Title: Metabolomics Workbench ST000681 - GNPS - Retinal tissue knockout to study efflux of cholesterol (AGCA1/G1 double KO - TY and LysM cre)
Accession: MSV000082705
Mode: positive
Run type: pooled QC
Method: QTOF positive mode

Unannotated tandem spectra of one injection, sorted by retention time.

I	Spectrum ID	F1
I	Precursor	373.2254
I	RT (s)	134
#Product m/z,relative abundance
59.0634,7
151.0966,100
266.1733,10
333.3010,94
338.3127,3
350.2252,5
350.2529,4
350.3258,54
356.3289,4
371.1566,13
371.1877,6
371.2115,16
371.2578,65
371.3185,6

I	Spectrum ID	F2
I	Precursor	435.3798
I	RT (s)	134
#Product m/z,relative abundance
59.0634,14
295.1958,7
313.2060,100
331.2146,68
333.2927,5
355.2243,18
371.2621,4
373.2269,12
373.2638,6
401.2681,55
401.3120,6
401.3358,3
415.2159,11
415.2807,41
435.3783,21

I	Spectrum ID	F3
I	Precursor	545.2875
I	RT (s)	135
#Product m/z,relative abundance
59.0638,7
229.0063,5
295.1895,5
313.2048,100
314.2063,4
331.2161,66
332.2190,3
333.2978,8
336.2186,5
350.3234,4
353.2446,3
354.2341,5
355.2118,8
355.2461,11
371.2593,7
373.2231,9
373.2511,10
373.2779,3
377.1978,5
399.2759,3
401.2197,4
401.2643,58
401.3223,5
415.1203,3
415.2176,18
415.2786,42
435.1440,4
435.1690,10
435.2238,5
435.2620,6
435.2990,12
435.3307,7
435.3751,24
528.3565,5
545.2916,18

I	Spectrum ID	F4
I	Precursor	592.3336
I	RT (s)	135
#Product m/z,relative abundance
313.2036,11
331.2144,6
551.4314,18
569.2311,7
589.3263,100
589.4276,44
592.3378,19

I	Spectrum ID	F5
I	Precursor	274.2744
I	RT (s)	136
#Product m/z,relative abundance
57.0749,100
59.0652,31
69.0759,11
123.0799,15
143.1523,49

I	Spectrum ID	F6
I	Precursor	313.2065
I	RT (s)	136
#Product m/z,relative abundance
91.0555,23
149.0229,33
205.0866,8
274.2728,3
301.1419,100
301.2118,67
311.1769,3
311.2570,49
313.2091,10

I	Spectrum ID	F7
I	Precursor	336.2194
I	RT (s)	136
#Product m/z,relative abundance
149.0245,36
205.0879,11
295.1980,12
301.1407,100
301.2127,67
311.1489,5
311.2180,5
311.2572,59
313.1295,4
313.1527,6
313.2071,70
319.1581,4
319.2892,3
331.2166,39
336.2217,10

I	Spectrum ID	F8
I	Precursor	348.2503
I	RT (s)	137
#Product m/z,relative abundance
149.0236,13
151.0994,4
205.0860,9
220.1244,4
235.1512,8
295.1954,5
301.1434,90
301.2134,48
311.1556,6
311.2591,50
311.3006,10
313.1342,4
313.1756,4
313.2084,100
313.2545,4
313.2729,6
319.2850,4
331.0086,4
331.1497,9
331.2127,59
331.2482,4
331.2798,11
336.1326,24
336.1842,4
336.2131,13
336.2530,3
336.2954,5
336.3118,4
348.2514,67

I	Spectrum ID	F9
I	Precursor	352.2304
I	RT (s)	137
#Product m/z,relative abundance
57.0369,3
59.0524,3
59.0638,10
74.0979,10
87.0450,5
89.0646,3
101.0596,5
115.0752,8
149.0215,7
151.0940,12
152.1001,12
153.1017,9
205.0859,3
220.1380,3
235.1426,7
295.1976,8
299.2662,6
301.1419,73
301.2134,53
311.2555,39
313.1431,22
313.2071,89
313.2733,20
329.1900,5
331.2175,58
331.2885,5
335.2462,5
335.3083,7
336.1367,19
336.2201,14
336.2794,5
336.3128,3
348.2130,4
348.2517,100
348.3342,8

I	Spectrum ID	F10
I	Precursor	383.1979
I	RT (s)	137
#Product m/z,relative abundance
119.0867,7
301.1416,6
301.2122,5
313.2059,32
331.2167,17
348.2489,4
355.2243,3
355.2822,100
383.1989,82

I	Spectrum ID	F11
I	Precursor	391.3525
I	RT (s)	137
#Product m/z,relative abundance
59.0630,14
147.1191,3
149.0239,60
167.0351,8
211.0525,4
279.1606,5
301.1460,7
301.2119,4
313.2065,18
323.1843,3
327.1378,4
331.2143,12
355.2829,74
383.2002,100
383.3311,32

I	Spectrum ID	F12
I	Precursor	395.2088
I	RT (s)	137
#Product m/z,relative abundance
149.0239,85
167.0352,11
173.0085,4
195.1202,8
211.0551,4
279.1526,4
295.1935,3
301.1370,8
301.2098,8
313.1658,5
313.2049,25
323.1792,5
327.1374,7
331.2152,22
348.2513,4
352.2464,4
354.2352,5
355.2855,80
372.2424,3
378.3268,17
383.2007,100
383.2358,9
383.2776,4
383.3280,40
391.2197,3
391.2829,26
391.3096,12
391.3513,19

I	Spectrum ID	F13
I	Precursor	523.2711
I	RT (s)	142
#Product m/z,relative abundance
59.0624,22
219.1711,1
223.1486,1
235.1504,3
289.2311,1
289.2751,14
306.1923,1
306.2526,1
306.3004,6
327.2033,1
331.1476,2
365.2672,1
463.3070,4
523.2735,100

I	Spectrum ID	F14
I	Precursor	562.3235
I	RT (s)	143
#Product m/z,relative abundance
133.0868,4
177.1127,4
327.2020,42
523.4233,9
540.4485,100
562.3246,17

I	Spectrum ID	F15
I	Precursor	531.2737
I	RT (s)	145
#Product m/z,relative abundance
119.0864,36
133.0650,9
184.0736,17
263.1277,5
307.1183,3
397.2013,7
411.1803,5
506.3592,10
524.3719,100
531.2738,65

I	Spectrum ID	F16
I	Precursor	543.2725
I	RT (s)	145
#Product m/z,relative abundance
119.0862,3
263.1305,7
307.1188,4
329.2078,3
397.2006,9
411.1786,7
506.3686,5
524.3725,50
531.2745,100
531.3699,8

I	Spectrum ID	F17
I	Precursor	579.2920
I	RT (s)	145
#Product m/z,relative abundance
301.1408,100
397.1955,4
411.1841,3
524.3705,27
531.2769,51
543.2850,4
543.4516,16

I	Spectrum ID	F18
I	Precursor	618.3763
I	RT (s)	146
#Product m/z,relative abundance
88.1135,15
301.1414,100
524.3709,13
531.2730,33
543.4571,7
579.2806,33
579.3760,6
618.3769,47

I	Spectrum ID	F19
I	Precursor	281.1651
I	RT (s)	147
#Product m/z,relative abundance
121.0302,5
122.0322,7
123.0360,4
149.0229,71
150.0272,77
151.0283,100
163.0773,7
205.0891,4
206.0902,4
207.0938,13
256.1590,5
256.2643,72
281.1648,14

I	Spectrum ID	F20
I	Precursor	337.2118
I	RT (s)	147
#Product m/z,relative abundance
59.0639,100
149.0238,6
150.0268,9
151.0289,14
207.0937,6
256.2677,11
317.1160,6
337.2130,9

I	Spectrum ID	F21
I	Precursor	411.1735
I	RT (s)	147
#Product m/z,relative abundance
59.0688,8
132.1359,8
133.0652,14
133.0824,2
133.1495,3
149.0274,26
150.0260,27
151.0279,35
151.0988,5
155.0751,3
165.0644,4
179.0933,11
194.1272,7
197.1000,5
203.0391,4
207.0883,11
239.1434,5
256.2641,72
263.1891,2
279.0958,2
281.0918,2
281.1680,13
281.2160,12
281.2610,13
281.3008,5
294.2052,4
317.1176,32
317.1979,6
319.2716,5
337.1290,9
337.2197,46
337.2542,8
337.2756,19
337.2992,11
355.2155,4
411.1711,100

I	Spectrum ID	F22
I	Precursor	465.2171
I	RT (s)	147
#Product m/z,relative abundance
119.0864,12
131.0844,7
133.0662,6
149.0242,11
150.0308,10
151.0299,9
171.1299,6
207.0944,5
209.1357,5
220.1195,13
220.1379,5
223.1504,8
225.0635,15
235.1477,75
237.1641,19
256.2669,42
279.1026,6
281.1184,10
281.1738,11
299.1105,10
317.1161,17
317.2095,4
317.3251,4
331.1458,44
337.1367,8
337.1591,7
337.1977,4
337.2122,26
337.2631,10
337.2903,6
411.1741,100
411.2216,10
411.2483,5
411.2816,8
411.3086,6
465.2170,15

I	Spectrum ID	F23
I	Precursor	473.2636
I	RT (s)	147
#Product m/z,relative abundance
59.0627,96
150.0299,5
151.0249,9
194.1124,6
197.0716,11
207.0890,5
220.1217,44
222.1419,13
223.1457,6
235.1483,100
237.1653,28
251.1468,5
256.2658,31
279.1133,5
281.1172,6
292.9803,4
299.1227,17
301.1476,11
313.1381,8
313.1752,8
317.1037,7
331.1482,72
337.1217,13
337.1855,10
337.2092,28
337.2301,6
337.2700,20
409.8694,8
411.1724,98
411.2665,10
411.3629,9
465.2279,30
465.2841,5
465.3324,32
465.3695,10
473.2659,92

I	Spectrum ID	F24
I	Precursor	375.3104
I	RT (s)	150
#Product m/z,relative abundance
71.0504,4
137.0791,3
149.0188,6
205.0905,4
289.2491,3
301.1433,100
313.1632,5
337.2241,13
349.3073,3
354.2545,17
354.3395,7
357.2997,70
366.2010,4
366.2405,6
366.2588,17
366.3262,4

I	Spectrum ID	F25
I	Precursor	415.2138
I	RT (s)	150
#Product m/z,relative abundance
119.0857,28
135.0794,4
149.0235,100
167.0344,13
251.0405,4
279.1576,8
301.1400,32
337.2184,3
345.2332,3
354.2296,4
354.2626,3
357.2984,35
366.2259,4
366.2554,5
375.3096,13
391.2812,14
391.3155,12
415.2187,19

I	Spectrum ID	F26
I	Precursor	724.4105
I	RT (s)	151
#Product m/z,relative abundance
88.1135,19
659.2859,7
695.3588,67
724.4092,100

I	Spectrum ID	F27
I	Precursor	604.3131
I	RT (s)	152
#Product m/z,relative abundance
119.0850,10
133.0648,6
263.1274,14
307.1181,3
397.1996,13
411.1760,6
457.3526,12
531.2739,100
548.3021,5
604.3143,12

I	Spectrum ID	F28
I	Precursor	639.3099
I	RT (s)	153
#Product m/z,relative abundance
263.1281,2
337.0240,1
338.0265,1
393.0883,1
394.0897,2
395.0909,1
397.2011,3
411.1789,1
457.3513,3
526.1810,3
527.1855,7
531.2739,30
548.3105,1
582.2462,7
583.2480,33
604.3124,7
622.3132,4
639.3123,100

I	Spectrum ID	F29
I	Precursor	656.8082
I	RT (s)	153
#Product m/z,relative abundance
526.1859,5
527.1846,11
531.2711,11
581.2417,14
582.2449,11
583.2475,44
584.2481,5
622.3088,3
637.3045,44
638.3056,5
639.3109,100
640.3140,20
654.3306,8

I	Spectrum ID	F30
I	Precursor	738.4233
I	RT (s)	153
#Product m/z,relative abundance
102.1285,26
581.2402,12
583.2483,7
584.2427,3
637.3016,38
639.3070,15
640.3116,7
659.2893,27
675.2623,93
738.4197,100

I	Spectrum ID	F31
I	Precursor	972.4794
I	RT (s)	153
#Product m/z,relative abundance
581.2423,13
637.3040,100
638.3112,24
654.3315,42
655.3365,8
675.2634,5
738.4202,9
972.4810,14

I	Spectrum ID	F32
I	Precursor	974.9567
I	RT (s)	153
#Product m/z,relative abundance
581.2451,16
582.2456,3
637.3057,100
638.3098,21
654.3313,14
655.3306,3
659.2872,27
660.2905,5
972.4788,8
972.9797,6
974.9573,6

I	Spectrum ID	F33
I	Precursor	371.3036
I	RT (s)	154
#Product m/z,relative abundance
59.0622,6
129.0551,7
145.1051,9
147.1150,10
149.0261,8
155.0872,6
159.1152,5
161.0969,36
171.1163,6
173.1314,5
175.1497,62
183.1145,6
185.1300,5
187.1512,8
189.1257,7
189.1703,5
193.1591,13
197.1262,5
197.1371,6
201.1296,5
201.1548,7
203.1797,8
203.1934,5
205.0870,8
211.1459,12
215.1756,6
239.2410,8
267.2093,14
267.2220,11
285.2235,100
313.2820,15
314.2707,5
331.1397,4
331.2140,46
331.2771,6
354.3510,10

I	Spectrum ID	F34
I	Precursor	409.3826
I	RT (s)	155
#Product m/z,relative abundance
89.0611,11
133.0860,26
134.0907,8
151.0979,6
175.1487,6
177.1112,5
195.1228,100
196.1266,58
263.1341,4
285.2195,14
313.2751,4
331.2223,3
371.2083,3
392.3448,73
397.2020,13
397.3036,10
397.3319,3

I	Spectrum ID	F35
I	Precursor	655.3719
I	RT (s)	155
#Product m/z,relative abundance
337.0240,4
393.0857,5
394.0901,4
470.1207,3
525.1794,9
526.1826,18
531.2770,4
581.2413,20
582.2441,60
636.2766,3
637.3051,14
638.3067,100
639.3431,6
639.9630,6
640.3438,3

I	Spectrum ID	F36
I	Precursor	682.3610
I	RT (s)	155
#Product m/z,relative abundance
337.0259,9
338.0277,5
393.0877,9
394.0907,9
469.1132,4
470.1221,8
525.1802,15
526.1843,36
581.2435,23
582.2460,100
637.3063,4
638.3090,58
682.3611,16

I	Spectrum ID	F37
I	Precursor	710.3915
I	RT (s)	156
#Product m/z,relative abundance
74.0992,11
337.0239,4
393.0842,4
394.0900,3
469.1163,3
470.1240,6
525.1844,11
526.1850,26
581.2408,21
582.2499,100
637.3046,7
638.3107,66
682.3588,49
710.3909,41

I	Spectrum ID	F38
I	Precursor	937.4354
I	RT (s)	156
#Product m/z,relative abundance
219.1745,3
301.1422,51
470.1201,3
525.1819,6
526.1829,17
581.2424,16
582.2466,70
583.3969,3
637.3047,12
638.3098,45
659.2864,83
682.3616,31
710.3959,53
937.4366,100

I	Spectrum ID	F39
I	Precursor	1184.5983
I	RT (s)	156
#Product m/z,relative abundance
301.1428,4
397.2024,5
531.2741,100
548.3013,17
582.2448,4
637.3046,6
638.3063,3
659.2897,12
710.3894,4
937.4395,12
1184.5988,54

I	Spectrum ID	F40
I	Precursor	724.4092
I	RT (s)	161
#Product m/z,relative abundance
88.1138,15
695.3592,18
722.1029,1
724.4099,100
